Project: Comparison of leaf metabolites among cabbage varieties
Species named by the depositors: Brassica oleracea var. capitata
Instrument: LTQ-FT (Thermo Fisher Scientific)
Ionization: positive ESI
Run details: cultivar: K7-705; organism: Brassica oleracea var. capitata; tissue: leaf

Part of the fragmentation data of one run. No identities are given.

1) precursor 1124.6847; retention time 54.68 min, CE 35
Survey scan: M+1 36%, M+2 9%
994.611 | 67; 995.611 | 65; 1038.624 | 34; 1065.653 | 964; 1066.606 | 999; 1095.620 | 39; 1096.658 | 39; 1105.642 | 210; 1106.616 | 254

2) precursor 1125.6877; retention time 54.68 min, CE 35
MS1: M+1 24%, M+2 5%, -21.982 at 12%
995.616 | 70; 996.585 | 49; 1038.568 | 32; 1039.593 | 41; 1066.614 | 999; 1067.617 | 846; 1096.660 | 35; 1097.601 | 34; 1106.585 | 240; 1107.615 | 219

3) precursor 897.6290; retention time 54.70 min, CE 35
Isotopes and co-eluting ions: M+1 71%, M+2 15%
514.311 | 41; 533.449 | 616; 540.398 | 131; 551.436 | 175; 555.066 | 395; 561.565 | 58; 574.507 | 125; 588.440 | 247; 589.619 | 87; 592.660 | 528; 593.479 | 999; 595.136 | 228; 597.402 | 77; 623.915 | 186; 639.297 | 145; 641.347 | 339; 647.656 | 43; 660.297 | 87; 672.454 | 262; 673.318 | 179; 739.346 | 240; 740.478 | 124; 767.727 | 320; 768.536 | 102; 771.341 | 108; 780.893 | 77; 785.692 | 149; 795.629 | 110; 799.284 | 57; 812.818 | 89; 839.610 | 309; 862.743 | 405; 863.707 | 80; 865.166 | 329; 879.537 | 470; 880.412 | 119

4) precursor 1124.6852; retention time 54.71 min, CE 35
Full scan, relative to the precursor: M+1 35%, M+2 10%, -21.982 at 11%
995.615 | 80; 1038.653 | 40; 1065.646 | 250; 1066.625 | 999; 1096.719 | 34; 1105.792 | 66; 1106.699 | 258

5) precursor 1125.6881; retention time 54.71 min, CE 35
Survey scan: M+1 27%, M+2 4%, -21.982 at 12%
995.704 | 56; 996.628 | 47; 1038.667 | 31; 1066.603 | 999; 1067.645 | 668; 1096.662 | 34; 1106.655 | 228; 1107.645 | 193

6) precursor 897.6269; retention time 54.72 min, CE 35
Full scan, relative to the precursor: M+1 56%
513.506 | 183; 532.228 | 72; 533.364 | 312; 534.173 | 112; 541.879 | 175; 557.445 | 85; 570.563 | 523; 588.468 | 249; 591.321 | 107; 592.459 | 292; 594.173 | 73; 602.074 | 224; 619.449 | 222; 643.285 | 275; 654.338 | 337; 681.589 | 194; 685.678 | 134; 718.624 | 150; 724.432 | 336; 739.995 | 161; 744.070 | 127; 747.372 | 173; 766.595 | 131; 768.413 | 99; 777.580 | 134; 780.277 | 104; 784.502 | 231; 797.670 | 502; 838.696 | 150; 839.630 | 106; 848.392 | 183; 854.783 | 124; 862.393 | 202; 865.810 | 125; 866.703 | 163; 879.517 | 999

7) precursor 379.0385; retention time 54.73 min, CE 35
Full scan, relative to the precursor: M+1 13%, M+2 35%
309.989 | 327; 310.992 | 999

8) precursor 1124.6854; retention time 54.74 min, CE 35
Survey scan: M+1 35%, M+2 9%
994.574 | 63; 995.598 | 74; 1038.697 | 45; 1065.682 | 741; 1066.664 | 999; 1096.639 | 32; 1105.678 | 155; 1106.683 | 259

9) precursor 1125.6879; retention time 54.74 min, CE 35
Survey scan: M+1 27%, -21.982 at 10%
995.723 | 68; 996.725 | 59; 1066.072 | 231; 1066.697 | 999; 1067.640 | 833; 1096.567 | 37; 1097.691 | 30; 1106.642 | 283; 1107.655 | 217

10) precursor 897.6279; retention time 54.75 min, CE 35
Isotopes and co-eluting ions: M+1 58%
378.220 | 194; 379.280 | 214; 380.175 | 185; 505.451 | 250; 533.139 | 999; 548.146 | 282; 585.658 | 154; 588.645 | 360; 591.301 | 355; 592.663 | 154; 593.516 | 215; 594.585 | 185; 609.378 | 136; 627.812 | 377; 637.605 | 157; 641.374 | 536; 643.394 | 309; 652.743 | 203; 668.762 | 175; 681.445 | 530; 698.442 | 199; 742.418 | 264; 750.616 | 256; 767.673 | 245; 780.362 | 944; 783.536 | 178; 784.418 | 526; 786.420 | 137; 793.784 | 235; 797.516 | 282; 810.496 | 297; 811.507 | 138; 853.760 | 152; 863.326 | 578; 879.152 | 685; 879.978 | 403

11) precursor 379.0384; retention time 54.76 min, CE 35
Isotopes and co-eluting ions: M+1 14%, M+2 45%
309.998 | 312; 310.993 | 999

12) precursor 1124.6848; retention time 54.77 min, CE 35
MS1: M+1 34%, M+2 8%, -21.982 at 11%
994.626 | 54; 995.613 | 67; 1038.693 | 35; 1065.651 | 719; 1066.603 | 999; 1096.737 | 44; 1105.797 | 201; 1106.671 | 226

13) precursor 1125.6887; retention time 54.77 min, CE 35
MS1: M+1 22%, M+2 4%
995.561 | 48; 996.627 | 73; 1039.670 | 32; 1065.976 | 84; 1066.761 | 579; 1067.618 | 999; 1097.621 | 48; 1106.668 | 100; 1107.673 | 297

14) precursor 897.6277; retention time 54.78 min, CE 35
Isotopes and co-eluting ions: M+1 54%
308.300 | 92; 323.103 | 113; 436.789 | 192; 508.992 | 107; 531.376 | 55; 532.886 | 107; 533.740 | 81; 548.512 | 86; 554.050 | 269; 561.266 | 350; 574.539 | 46; 592.229 | 999; 593.373 | 959; 601.226 | 71; 617.418 | 83; 638.829 | 148; 653.416 | 244; 685.540 | 64; 740.571 | 138; 745.261 | 116; 749.320 | 81; 755.801 | 180; 769.687 | 236; 771.163 | 53; 780.463 | 280; 783.420 | 478; 785.515 | 125; 786.320 | 66; 788.593 | 95; 795.690 | 70; 810.523 | 225; 812.678 | 141; 853.602 | 58; 856.477 | 158; 863.638 | 173; 879.670 | 552

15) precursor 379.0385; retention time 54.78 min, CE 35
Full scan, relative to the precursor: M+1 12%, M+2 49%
310.068 | 370; 310.962 | 999

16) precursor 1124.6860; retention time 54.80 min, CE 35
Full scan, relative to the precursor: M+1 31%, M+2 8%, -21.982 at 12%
994.597 | 53; 995.654 | 61; 1038.669 | 38; 1065.695 | 740; 1066.639 | 999; 1096.666 | 48; 1105.617 | 144; 1106.662 | 251

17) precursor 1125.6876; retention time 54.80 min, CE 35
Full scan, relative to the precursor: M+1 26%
995.563 | 71; 996.591 | 80; 1039.628 | 36; 1066.605 | 835; 1067.613 | 999; 1097.636 | 42; 1106.561 | 168; 1107.603 | 271

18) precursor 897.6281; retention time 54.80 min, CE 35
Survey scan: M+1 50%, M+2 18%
286.890 | 316; 338.386 | 387; 379.385 | 285; 436.311 | 907; 486.527 | 439; 491.165 | 460; 533.222 | 921; 566.787 | 357; 591.270 | 999; 593.188 | 985; 606.486 | 531; 607.543 | 326; 640.431 | 480; 669.260 | 868; 671.140 | 530; 705.580 | 412; 723.815 | 281; 738.526 | 531; 740.493 | 483; 766.609 | 327; 771.367 | 572; 778.355 | 926; 780.524 | 797; 783.464 | 943; 787.459 | 448; 807.494 | 353; 809.515 | 265; 810.541 | 387; 811.959 | 633; 826.040 | 581; 837.445 | 935; 838.868 | 358; 851.850 | 716; 853.648 | 334; 863.343 | 516; 879.104 | 290

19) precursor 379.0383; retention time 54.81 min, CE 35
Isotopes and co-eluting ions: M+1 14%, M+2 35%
309.977 | 326; 310.955 | 999

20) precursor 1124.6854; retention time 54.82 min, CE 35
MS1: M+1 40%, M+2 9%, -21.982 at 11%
994.566 | 69; 995.679 | 66; 1038.694 | 41; 1065.626 | 810; 1066.599 | 999; 1095.573 | 31; 1096.659 | 33; 1105.627 | 187; 1106.671 | 264

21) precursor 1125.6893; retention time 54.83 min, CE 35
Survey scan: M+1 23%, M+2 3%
995.611 | 67; 996.655 | 67; 1065.967 | 132; 1066.664 | 739; 1067.630 | 999; 1097.654 | 35; 1106.667 | 197; 1107.665 | 250

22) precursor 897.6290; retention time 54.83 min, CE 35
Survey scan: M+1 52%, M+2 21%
411.059 | 151; 453.025 | 237; 467.355 | 569; 501.492 | 80; 517.230 | 175; 532.751 | 87; 533.383 | 999; 588.393 | 208; 589.137 | 438; 592.147 | 247; 593.259 | 327; 597.309 | 164; 610.494 | 168; 611.371 | 155; 623.416 | 147; 654.308 | 164; 669.355 | 256; 671.163 | 157; 673.452 | 146; 681.636 | 128; 719.611 | 146; 723.793 | 424; 740.446 | 679; 750.682 | 270; 777.560 | 247; 780.457 | 792; 785.406 | 80; 786.677 | 160; 797.706 | 178; 827.815 | 173; 836.437 | 179; 838.224 | 301; 847.522 | 252; 869.042 | 210; 879.611 | 675; 881.176 | 217

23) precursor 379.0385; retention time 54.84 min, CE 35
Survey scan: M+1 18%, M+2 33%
309.978 | 318; 310.946 | 999

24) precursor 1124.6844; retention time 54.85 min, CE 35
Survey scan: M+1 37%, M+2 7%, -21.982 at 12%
994.552 | 55; 995.584 | 70; 1038.690 | 34; 1065.636 | 693; 1066.637 | 999; 1096.730 | 34; 1105.647 | 146; 1106.620 | 258

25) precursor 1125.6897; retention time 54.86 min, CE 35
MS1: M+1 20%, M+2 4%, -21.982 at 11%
995.635 | 34; 996.626 | 63; 1039.652 | 34; 1066.592 | 566; 1067.617 | 999; 1106.667 | 111; 1107.653 | 269

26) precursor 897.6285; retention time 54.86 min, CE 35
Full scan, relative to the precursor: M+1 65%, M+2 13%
415.342 | 105; 492.018 | 130; 519.299 | 51; 533.276 | 834; 588.429 | 48; 592.375 | 392; 593.196 | 999; 601.695 | 302; 610.659 | 161; 615.417 | 149; 619.358 | 57; 639.410 | 89; 641.867 | 140; 679.496 | 105; 687.440 | 61; 689.387 | 42; 714.635 | 92; 723.774 | 41; 740.526 | 346; 749.709 | 153; 752.434 | 150; 756.610 | 79; 766.435 | 92; 767.150 | 551; 768.460 | 490; 784.608 | 327; 798.292 | 102; 823.705 | 89; 838.598 | 242; 840.658 | 95; 843.513 | 51; 847.787 | 70; 853.419 | 321; 863.497 | 207; 866.232 | 127; 879.477 | 949

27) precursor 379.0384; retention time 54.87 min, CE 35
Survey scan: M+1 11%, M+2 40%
310.017 | 296; 310.968 | 999

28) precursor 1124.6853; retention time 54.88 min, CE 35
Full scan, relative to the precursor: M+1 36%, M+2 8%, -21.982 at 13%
995.642 | 66; 1038.498 | 45; 1065.786 | 291; 1066.656 | 999; 1096.725 | 46; 1105.922 | 54; 1106.677 | 260

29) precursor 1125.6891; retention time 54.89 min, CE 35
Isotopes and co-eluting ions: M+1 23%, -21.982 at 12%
995.659 | 66; 996.688 | 52; 1038.940 | 33; 1066.601 | 999; 1067.635 | 746; 1096.610 | 34; 1097.652 | 31; 1106.641 | 218; 1107.650 | 207

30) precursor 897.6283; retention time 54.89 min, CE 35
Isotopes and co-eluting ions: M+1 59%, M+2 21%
348.331 | 217; 370.948 | 398; 433.321 | 154; 491.242 | 208; 533.399 | 609; 541.518 | 186; 587.423 | 112; 592.409 | 139; 593.401 | 999; 613.276 | 111; 618.496 | 150; 619.385 | 239; 627.391 | 250; 640.303 | 159; 655.490 | 175; 672.122 | 207; 681.275 | 313; 709.290 | 191; 716.995 | 189; 721.146 | 164; 740.516 | 418; 768.576 | 221; 771.979 | 228; 780.033 | 186; 781.484 | 133; 784.380 | 112; 785.604 | 212; 786.521 | 463; 821.644 | 239; 838.143 | 204; 839.635 | 132; 861.921 | 119; 869.945 | 376; 877.143 | 196; 879.099 | 656; 879.868 | 106

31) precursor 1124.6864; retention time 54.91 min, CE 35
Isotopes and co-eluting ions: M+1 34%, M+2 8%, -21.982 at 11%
994.757 | 42; 995.702 | 76; 1038.738 | 38; 1065.732 | 477; 1066.639 | 999; 1096.729 | 34; 1105.768 | 89; 1106.695 | 260

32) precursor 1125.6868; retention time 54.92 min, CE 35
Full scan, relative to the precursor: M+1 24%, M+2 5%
995.582 | 78; 996.572 | 67; 1038.627 | 32; 1039.671 | 36; 1066.572 | 999; 1067.571 | 994; 1096.671 | 38; 1097.676 | 42; 1106.648 | 222; 1107.681 | 280

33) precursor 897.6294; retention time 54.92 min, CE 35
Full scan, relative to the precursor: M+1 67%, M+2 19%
288.971 | 97; 483.025 | 243; 489.180 | 97; 492.091 | 95; 523.736 | 158; 533.313 | 429; 539.044 | 100; 548.527 | 334; 588.729 | 72; 589.456 | 93; 593.223 | 999; 619.778 | 140; 642.216 | 165; 670.977 | 147; 673.611 | 90; 675.990 | 76; 717.709 | 78; 735.152 | 140; 750.614 | 128; 767.745 | 277; 768.731 | 215; 780.254 | 327; 782.449 | 65; 784.472 | 288; 785.487 | 355; 786.731 | 260; 804.705 | 65; 810.152 | 94; 812.455 | 183; 830.236 | 77; 848.265 | 78; 853.058 | 196; 854.144 | 123; 861.171 | 286; 878.607 | 171; 879.507 | 679

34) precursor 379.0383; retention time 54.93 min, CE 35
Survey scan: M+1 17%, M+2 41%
309.985 | 289; 310.972 | 999

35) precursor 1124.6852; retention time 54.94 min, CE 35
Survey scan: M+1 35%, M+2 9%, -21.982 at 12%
994.547 | 50; 995.630 | 68; 1037.708 | 31; 1038.651 | 38; 1065.647 | 672; 1066.627 | 999; 1096.781 | 41; 1105.624 | 142; 1106.660 | 259

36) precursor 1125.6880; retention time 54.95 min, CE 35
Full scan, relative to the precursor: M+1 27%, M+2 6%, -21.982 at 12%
995.630 | 59; 996.617 | 56; 1038.648 | 39; 1039.636 | 39; 1066.552 | 999; 1067.598 | 895; 1096.581 | 33; 1106.644 | 220; 1107.632 | 253

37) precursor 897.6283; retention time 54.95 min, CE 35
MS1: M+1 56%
459.192 | 383; 529.492 | 387; 531.530 | 321; 533.378 | 180; 561.431 | 94; 576.204 | 136; 581.120 | 110; 588.311 | 263; 592.409 | 102; 593.478 | 999; 625.926 | 228; 632.478 | 133; 655.243 | 185; 666.878 | 133; 671.369 | 260; 672.500 | 102; 709.408 | 247; 721.569 | 111; 739.485 | 204; 741.404 | 389; 742.412 | 222; 767.727 | 142; 770.130 | 277; 780.523 | 150; 784.404 | 168; 785.718 | 309; 793.377 | 294; 794.802 | 110; 795.681 | 165; 810.199 | 158; 817.107 | 248; 863.652 | 472; 865.226 | 428; 878.787 | 251; 879.674 | 115; 880.550 | 148

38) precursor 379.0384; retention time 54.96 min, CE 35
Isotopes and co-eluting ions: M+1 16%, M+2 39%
310.157 | 444; 310.996 | 999

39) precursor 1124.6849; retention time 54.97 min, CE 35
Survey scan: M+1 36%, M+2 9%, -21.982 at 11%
994.564 | 67; 995.549 | 75; 1038.636 | 35; 1065.660 | 808; 1066.623 | 999; 1096.530 | 37; 1105.628 | 173; 1106.645 | 242

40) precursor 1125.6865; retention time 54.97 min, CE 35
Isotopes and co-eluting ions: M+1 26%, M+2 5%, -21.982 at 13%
995.641 | 45; 996.611 | 59; 1039.671 | 38; 1065.666 | 35; 1066.657 | 456; 1067.619 | 999; 1097.785 | 44; 1106.643 | 96; 1107.694 | 272
